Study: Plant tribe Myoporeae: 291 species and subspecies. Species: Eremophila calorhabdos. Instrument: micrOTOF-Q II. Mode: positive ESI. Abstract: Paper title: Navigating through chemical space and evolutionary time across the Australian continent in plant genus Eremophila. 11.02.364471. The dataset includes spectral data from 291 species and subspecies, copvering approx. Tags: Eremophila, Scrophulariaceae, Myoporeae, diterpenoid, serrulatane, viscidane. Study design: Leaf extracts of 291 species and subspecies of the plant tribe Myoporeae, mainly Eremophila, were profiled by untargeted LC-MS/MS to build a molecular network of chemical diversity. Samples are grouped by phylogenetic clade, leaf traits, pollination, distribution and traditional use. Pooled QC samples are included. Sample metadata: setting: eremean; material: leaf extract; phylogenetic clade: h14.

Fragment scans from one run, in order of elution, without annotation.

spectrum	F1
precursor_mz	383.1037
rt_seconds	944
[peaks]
135.045;100%
136.048;9%
137.059;8%
143.051;3%
149.028;7%
165.057;11%
167.066;7%
173.056;6%
179.035;13%
201.060;4%
203.070;7%
353.102;7%

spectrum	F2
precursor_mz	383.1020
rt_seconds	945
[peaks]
131.050;5%
135.044;100%
136.047;9%
137.060;5%
149.023;9%
165.053;16%
167.074;5%
173.058;4%
179.037;16%
203.070;5%
353.103;15%

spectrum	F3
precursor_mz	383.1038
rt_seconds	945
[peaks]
135.045;100%
136.050;8%
137.060;7%
149.022;11%
165.057;13%
167.069;5%
173.060;4%
179.035;18%
201.051;3%
203.068;4%
233.080;6%
353.103;13%
354.102;4%

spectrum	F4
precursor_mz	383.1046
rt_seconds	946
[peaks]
135.045;100%
136.047;8%
137.061;3%
149.024;4%
165.057;10%
179.037;10%
203.069;5%
233.082;5%
353.102;12%

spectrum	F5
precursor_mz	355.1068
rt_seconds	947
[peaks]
135.044;100%
136.050;14%
137.059;30%
138.067;4%
149.023;15%
173.066;3%
174.063;3%
203.071;5%
323.084;4%

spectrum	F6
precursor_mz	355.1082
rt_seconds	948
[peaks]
135.045;100%
136.049;17%
137.060;37%
138.062;3%
149.024;17%
150.024;5%
173.056;3%
174.064;4%
201.057;4%
203.069;5%
323.093;7%
353.115;4%

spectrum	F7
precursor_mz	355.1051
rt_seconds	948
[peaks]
135.043;100%
136.044;16%
137.060;41%
143.044;4%
149.025;21%
149.077;4%
173.063;5%
201.060;4%
203.072;3%
323.097;7%
325.110;3%
353.101;4%

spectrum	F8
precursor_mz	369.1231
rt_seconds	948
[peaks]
135.045;33%
143.047;5%
149.024;84%
150.028;11%
151.038;11%
151.076;100%
152.078;11%
157.061;6%
165.054;19%
176.075;5%
177.015;9%
189.051;7%
201.053;7%
203.065;14%
213.046;6%
293.124;5%
310.121;6%
323.114;7%
339.078;9%
339.114;16%
340.105;6%
340.177;7%
369.126;9%

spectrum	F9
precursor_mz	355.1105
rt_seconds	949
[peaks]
135.044;100%
136.048;16%
137.061;25%
138.062;4%
149.023;17%
324.092;4%
325.110;4%

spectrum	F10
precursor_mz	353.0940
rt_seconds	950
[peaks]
135.045;100%
136.048;8%
137.060;11%
149.022;13%
203.073;4%
323.090;8%

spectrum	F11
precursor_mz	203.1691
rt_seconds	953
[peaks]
67.052;23%
69.071;8%
77.037;13%
79.052;23%
81.072;18%
83.095;6%
91.056;47%
92.056;8%
93.069;22%
95.085;25%
103.052;9%
105.069;100%
106.072;8%
107.085;20%
109.100;20%
117.068;10%
119.085;44%
120.091;7%
121.100;17%
131.083;9%
132.097;11%
133.098;44%
145.103;13%
147.118;65%
148.122;12%
160.117;7%
161.134;15%
175.144;10%

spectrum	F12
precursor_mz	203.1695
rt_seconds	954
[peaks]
67.054;27%
69.071;12%
79.055;13%
81.071;33%
83.086;6%
91.054;42%
93.070;18%
95.086;32%
105.070;100%
106.072;9%
107.084;25%
109.099;29%
115.052;6%
117.069;8%
118.075;7%
119.085;69%
121.100;14%
123.120;6%
131.085;7%
133.103;33%
134.105;11%
145.108;12%
147.118;62%
148.121;10%
159.117;10%
160.124;17%
161.136;19%
173.135;7%

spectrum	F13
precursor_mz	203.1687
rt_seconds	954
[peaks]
67.054;18%
69.070;8%
77.036;5%
79.054;15%
81.069;18%
91.054;37%
92.057;4%
93.069;22%
95.087;31%
105.070;100%
107.086;17%
109.101;19%
117.071;6%
119.085;46%
120.090;4%
121.098;9%
131.085;9%
132.091;4%
133.102;36%
134.105;4%
135.117;3%
145.098;8%
147.117;65%
148.117;5%
159.118;9%
160.124;4%
161.131;19%
175.163;3%

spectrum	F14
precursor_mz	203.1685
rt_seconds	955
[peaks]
67.054;19%
69.070;10%
77.038;6%
79.055;17%
80.056;4%
81.070;20%
91.055;36%
93.070;25%
95.087;22%
105.070;100%
106.077;6%
107.085;21%
109.102;20%
117.067;6%
119.086;56%
120.088;4%
121.101;10%
131.085;8%
133.102;38%
135.119;4%
145.101;9%
147.118;50%
148.121;5%
159.118;5%
160.122;4%
161.135;15%
173.132;4%
175.148;4%

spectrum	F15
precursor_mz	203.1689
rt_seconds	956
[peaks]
67.055;19%
69.069;9%
79.054;18%
81.070;25%
91.055;39%
92.060;4%
93.069;21%
95.085;27%
105.070;100%
106.073;10%
107.086;15%
109.103;20%
117.069;10%
119.086;54%
120.088;6%
121.101;10%
123.115;5%
131.085;7%
133.101;41%
134.107;6%
135.117;5%
145.102;11%
147.117;56%
148.120;8%
159.117;6%
160.125;5%
161.133;16%
173.132;3%

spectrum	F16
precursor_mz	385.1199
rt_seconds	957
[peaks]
135.045;100%
136.046;16%
137.062;34%
143.051;8%
149.025;21%
151.054;7%
165.055;30%
167.069;49%
169.077;7%
173.056;8%
179.030;9%
189.062;6%
201.060;14%
203.074;9%
219.071;9%
227.129;6%
229.051;9%
291.151;5%
336.080;6%
355.110;7%
383.120;9%

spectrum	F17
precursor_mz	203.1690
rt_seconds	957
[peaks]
67.054;17%
69.071;10%
77.039;6%
79.054;15%
81.069;22%
91.054;41%
93.070;22%
95.086;28%
96.089;4%
105.070;100%
106.073;9%
107.085;15%
109.102;19%
117.069;9%
119.086;52%
120.090;5%
121.101;11%
123.118;5%
131.086;9%
133.101;41%
134.103;4%
145.102;11%
147.117;62%
148.122;8%
159.115;5%
160.124;5%
161.132;13%
175.146;6%

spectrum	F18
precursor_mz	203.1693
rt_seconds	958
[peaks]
67.054;19%
69.070;9%
77.039;5%
79.054;19%
81.070;23%
91.054;41%
93.070;18%
95.086;22%
105.070;100%
106.074;8%
107.085;14%
109.101;19%
117.071;6%
119.086;49%
120.090;5%
121.101;11%
123.118;3%
131.085;9%
133.101;38%
134.107;4%
135.116;4%
145.102;10%
147.117;54%
148.124;6%
159.120;4%
160.125;5%
161.133;15%
175.150;4%

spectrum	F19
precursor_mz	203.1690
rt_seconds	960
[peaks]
67.054;13%
69.070;12%
79.055;18%
81.070;22%
91.054;46%
93.070;22%
95.086;28%
103.053;4%
105.070;100%
106.075;9%
107.085;15%
109.101;14%
117.071;7%
119.087;48%
120.090;6%
121.102;10%
131.087;9%
132.089;5%
133.102;37%
134.104;4%
135.119;4%
145.102;11%
147.118;52%
148.125;5%
159.118;4%
160.128;5%
161.133;14%
175.148;5%

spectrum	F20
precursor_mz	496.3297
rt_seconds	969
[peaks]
86.095;8%
98.981;6%
104.108;63%
164.086;7%
184.072;100%
313.264;6%
478.330;7%
478.401;5%

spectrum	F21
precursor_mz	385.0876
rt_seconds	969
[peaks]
93.037;6%
131.050;26%
132.047;7%
135.044;100%
136.046;13%
137.061;14%
143.048;5%
149.026;26%
161.058;13%
165.062;14%
167.066;18%
172.052;5%
179.034;8%
189.051;6%
201.056;5%
203.075;5%
241.167;5%
246.075;5%
257.110;7%
263.072;9%
291.062;6%
353.096;11%
355.133;5%

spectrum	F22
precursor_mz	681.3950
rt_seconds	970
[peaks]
191.074;7%
266.832;7%
269.212;5%
269.290;6%
275.130;7%
313.182;20%
331.191;100%
332.191;18%
349.194;42%
350.204;14%
566.871;6%
579.436;6%
591.341;7%

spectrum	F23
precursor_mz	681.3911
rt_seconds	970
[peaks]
191.063;3%
191.109;4%
203.066;7%
229.081;4%
245.117;3%
275.128;13%
276.135;4%
313.177;22%
314.189;6%
331.192;100%
332.189;28%
349.207;44%
350.206;9%
629.370;4%

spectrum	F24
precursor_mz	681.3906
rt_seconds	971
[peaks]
189.053;5%
191.068;4%
203.069;4%
257.117;4%
275.127;5%
313.182;22%
314.178;3%
331.189;100%
332.193;29%
349.202;49%
350.209;8%

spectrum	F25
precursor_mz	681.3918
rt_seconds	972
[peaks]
203.075;6%
275.126;7%
313.183;18%
314.182;4%
331.191;100%
332.195;20%
333.196;5%
349.203;41%
350.208;11%

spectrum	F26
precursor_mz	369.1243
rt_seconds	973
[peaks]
123.044;8%
135.044;19%
137.018;4%
143.049;4%
144.047;5%
149.024;46%
151.044;10%
151.075;100%
152.079;14%
159.037;5%
165.060;6%
167.027;6%
174.056;5%
189.048;4%
201.054;12%
233.232;5%
293.118;6%
339.077;7%
339.122;10%

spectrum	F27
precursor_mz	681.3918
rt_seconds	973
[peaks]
191.070;4%
203.067;4%
275.133;5%
313.179;18%
314.190;3%
315.194;4%
331.191;100%
332.194;23%
333.196;4%
349.200;42%
350.204;11%

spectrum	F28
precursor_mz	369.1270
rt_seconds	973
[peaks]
123.043;8%
135.044;35%
143.050;5%
149.023;53%
151.076;100%
152.077;13%
161.058;5%
165.052;9%
173.055;8%
187.074;4%
189.058;5%
201.055;10%
203.069;11%
203.102;6%
219.060;5%
339.082;6%
339.123;16%
339.183;7%
369.125;5%

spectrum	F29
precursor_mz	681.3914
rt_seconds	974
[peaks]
191.069;3%
203.073;4%
217.084;3%
257.118;5%
271.132;4%
275.127;10%
313.180;16%
331.191;100%
332.190;24%
349.203;46%
350.205;12%

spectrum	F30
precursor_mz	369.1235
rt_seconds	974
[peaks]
107.046;6%
135.042;33%
136.049;7%
143.047;7%
149.024;49%
150.037;8%
151.034;9%
151.076;100%
152.081;12%
157.068;7%
165.077;6%
173.064;10%
189.059;6%
201.054;7%
203.075;9%
219.073;4%
299.151;5%
339.119;6%

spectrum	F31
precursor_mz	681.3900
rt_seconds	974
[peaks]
191.068;3%
203.074;5%
257.109;4%
275.129;6%
313.180;17%
314.176;4%
315.183;3%
331.191;100%
332.196;30%
333.197;4%
349.201;41%
350.203;12%

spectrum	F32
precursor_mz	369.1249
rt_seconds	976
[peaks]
107.049;4%
129.093;3%
135.044;16%
136.045;5%
143.048;6%
145.038;3%
149.025;47%
150.025;4%
151.040;7%
151.075;100%
152.080;10%
152.117;4%
165.060;4%
171.045;4%
173.059;16%
179.032;4%
201.054;12%
203.068;5%
271.171;4%
276.078;3%
309.057;4%
339.089;7%
339.132;7%
340.120;6%
353.254;3%

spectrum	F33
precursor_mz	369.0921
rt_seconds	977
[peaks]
135.042;27%
143.052;7%
145.065;4%
149.022;67%
150.027;10%
151.033;12%
151.075;100%
152.081;7%
165.057;8%
171.038;4%
173.061;6%
189.052;7%
219.072;4%
265.119;4%
339.076;7%
339.125;5%
351.084;5%

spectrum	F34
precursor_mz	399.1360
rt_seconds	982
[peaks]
115.051;4%
135.045;24%
143.047;19%
149.024;16%
151.075;21%
151.107;4%
163.072;4%
173.062;15%
179.049;5%
181.085;100%
182.089;13%
195.062;7%
201.056;32%
203.073;6%
221.114;6%
304.770;4%
363.109;5%
369.144;5%
369.270;4%
370.164;4%

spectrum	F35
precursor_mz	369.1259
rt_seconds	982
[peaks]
135.045;23%
143.046;5%
149.024;25%
151.037;6%
151.075;100%
152.078;13%
173.060;5%
177.090;5%
201.057;8%
203.073;5%
305.105;4%
339.120;7%
369.131;4%

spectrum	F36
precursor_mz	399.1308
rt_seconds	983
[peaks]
115.051;5%
135.043;27%
138.068;4%
143.048;9%
149.021;23%
151.034;6%
151.077;16%
165.056;7%
173.058;11%
179.037;10%
181.086;100%
182.089;12%
195.064;11%
201.056;24%
202.051;4%
203.065;5%
205.077;5%
220.084;4%
235.060;3%
338.101;4%
349.111;3%
369.128;12%

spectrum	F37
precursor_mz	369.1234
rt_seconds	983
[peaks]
135.044;25%
149.023;37%
150.027;3%
151.077;100%
152.081;13%
165.051;8%
173.059;11%
189.082;4%
201.056;12%
203.077;4%
339.120;6%
369.125;5%

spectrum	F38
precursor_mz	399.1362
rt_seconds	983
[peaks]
115.052;5%
135.044;28%
136.044;5%
143.050;15%
149.025;29%
151.076;16%
165.061;12%
173.060;33%
179.038;7%
181.087;100%
182.088;10%
195.065;13%
201.056;39%
203.069;7%
301.100;5%
338.125;9%
339.133;5%
369.138;17%

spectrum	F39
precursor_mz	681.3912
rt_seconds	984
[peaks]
191.078;3%
203.072;5%
257.113;5%
275.132;6%
313.177;24%
314.184;4%
331.190;100%
332.191;24%
349.200;42%
350.204;10%

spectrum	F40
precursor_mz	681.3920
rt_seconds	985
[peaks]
123.119;3%
189.063;3%
203.068;4%
215.067;4%
275.127;7%
313.179;20%
314.181;3%
331.190;100%
332.195;31%
333.205;3%
349.200;45%
349.316;3%
350.205;15%

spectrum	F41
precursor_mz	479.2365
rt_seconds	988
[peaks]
69.071;7%
111.115;4%
145.055;6%
147.042;9%
147.081;7%
159.076;5%
177.057;5%
187.107;3%
189.072;5%
191.070;100%
192.071;13%
203.073;10%
204.074;4%
205.085;18%
206.089;3%
217.083;6%
217.122;5%
219.099;4%
231.109;7%
245.118;9%
247.131;4%
259.134;6%
273.144;4%
297.180;8%
315.197;7%

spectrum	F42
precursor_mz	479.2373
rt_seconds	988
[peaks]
69.068;3%
83.084;5%
107.044;3%
111.121;6%
147.043;13%
147.080;8%
159.081;3%
173.062;3%
177.053;13%
187.106;5%
189.053;4%
191.071;100%
192.075;10%
201.127;6%
203.073;14%
205.087;28%
206.086;6%
217.086;3%
219.100;7%
231.100;10%
245.115;9%
247.134;5%
259.133;5%
273.152;4%
297.175;6%
315.196;10%

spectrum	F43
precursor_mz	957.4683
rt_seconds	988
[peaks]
123.125;5%
147.051;11%
177.056;3%
191.069;32%
205.083;7%
245.128;5%
285.148;4%
297.200;3%
315.197;100%
316.200;19%
479.249;9%
480.245;6%
527.597;3%

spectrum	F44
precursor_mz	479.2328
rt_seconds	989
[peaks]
69.069;7%
111.115;3%
147.043;17%
147.081;6%
161.096;6%
173.058;4%
177.060;10%
189.056;6%
191.071;100%
192.075;11%
203.075;9%
205.085;23%
217.085;7%
219.103;3%
231.098;12%
245.127;8%
246.117;3%
247.137;6%
259.132;5%
271.208;4%
297.181;6%
315.187;7%

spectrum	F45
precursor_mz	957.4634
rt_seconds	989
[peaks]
147.043;7%
177.057;4%
189.074;4%
191.071;33%
193.089;3%
203.070;4%
205.084;6%
231.101;7%
297.184;3%
315.196;100%
316.197;19%
479.242;11%

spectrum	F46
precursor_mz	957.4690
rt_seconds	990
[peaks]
147.044;6%
177.052;5%
191.073;20%
192.070;3%
205.086;5%
219.103;4%
259.132;5%
315.194;100%
316.199;21%
317.196;5%
479.242;7%

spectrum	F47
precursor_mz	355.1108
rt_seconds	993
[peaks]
135.044;100%
136.047;24%
137.060;34%
138.065;4%
149.025;27%
150.028;5%
173.057;4%
201.052;9%
265.100;3%
323.087;6%
324.087;8%
325.099;3%
353.097;7%

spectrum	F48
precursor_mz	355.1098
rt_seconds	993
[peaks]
135.045;100%
136.047;16%
137.060;43%
149.023;25%
150.028;5%
173.062;3%
201.050;4%
203.071;4%
323.088;5%
325.099;5%
353.092;4%

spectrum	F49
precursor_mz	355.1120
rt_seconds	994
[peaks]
135.045;100%
136.046;19%
137.060;38%
138.059;7%
143.048;3%
149.025;18%
173.060;4%
201.055;8%
203.071;7%
323.094;6%
324.094;5%
325.109;4%

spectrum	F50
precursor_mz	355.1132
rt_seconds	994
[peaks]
135.045;100%
136.047;19%
137.059;49%
138.062;4%
149.022;19%
150.027;3%
173.066;4%
201.054;6%
203.066;4%
323.092;3%
324.093;4%
325.107;7%

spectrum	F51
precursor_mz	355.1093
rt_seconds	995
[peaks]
135.045;100%
136.049;21%
137.059;74%
138.065;5%
143.049;3%
149.025;26%
150.027;4%
173.060;6%
201.056;4%
202.085;3%
203.073;4%
323.102;6%
326.113;4%
